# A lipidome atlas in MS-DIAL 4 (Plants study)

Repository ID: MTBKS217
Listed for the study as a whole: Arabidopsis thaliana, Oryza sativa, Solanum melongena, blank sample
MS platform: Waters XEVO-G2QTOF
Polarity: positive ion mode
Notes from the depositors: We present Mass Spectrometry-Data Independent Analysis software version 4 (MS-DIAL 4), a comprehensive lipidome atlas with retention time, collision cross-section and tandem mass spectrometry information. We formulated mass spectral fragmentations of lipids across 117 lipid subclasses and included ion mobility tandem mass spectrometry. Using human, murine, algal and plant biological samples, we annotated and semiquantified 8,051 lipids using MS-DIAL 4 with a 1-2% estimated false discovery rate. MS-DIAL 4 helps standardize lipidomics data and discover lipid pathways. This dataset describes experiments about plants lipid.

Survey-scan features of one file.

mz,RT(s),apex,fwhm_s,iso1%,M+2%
291.1938,26,1.1e3,5,-,-
267.1590,26,6.0e2,7,-,-
288.1503,26,3.4e2,5,-,-
172.1551,26,3.0e2,5,-,-
228.1952,26,2.1e3,8,-,-
237.1015,26,1.7e3,3,-,-
154.1230,26,3.9e2,4,-,-
215.0313,26,2.8e2,5,-,-
223.0985,27,1.9e3,6,-,-
147.9308,27,1.7e3,11,-,-
237.0706,27,4.5e2,4,-,-
235.1636,27,4.2e2,9,-,-
192.1363,27,4.0e2,5,-,-
237.1121,28,1.7e3,7,-,-
170.1005,28,1.3e3,6,-,-
129.1060,28,3.2e2,6,-,-
113.0657,28,3.1e2,3,-,-
149.0239,28,2.6e3,6,8,-
191.1653,28,1.5e3,6,-,-
201.0487,28,9.4e2,5,-,-
235.1718,28,8.2e2,5,-,-
275.1200,28,3.5e2,7,-,-
215.0193,28,3.4e2,5,-,-
139.0459,28,3.3e2,7,-,-
255.1589,29,1.9e3,4,-,-
272.1880,29,6.8e2,5,-,-
192.1721,29,3.5e2,5,-,-
267.1890,29,3.1e2,6,-,-
225.1077,30,3.8e2,3,-,-
113.0579,30,3.3e2,5,-,-
279.1658,30,3.3e2,4,-,-
221.1121,30,3.2e2,4,-,-
309.2086,30,2.8e2,3,-,-
273.1661,31,5.0e2,6,-,-
139.0426,31,4.1e2,6,-,-
225.1458,31,3.4e2,3,-,-
257.1893,32,8.3e2,3,-,-
391.2828,32,7.3e2,21,-,-
279.1582,32,6.1e2,2,-,-
215.1585,32,5.2e2,6,-,-
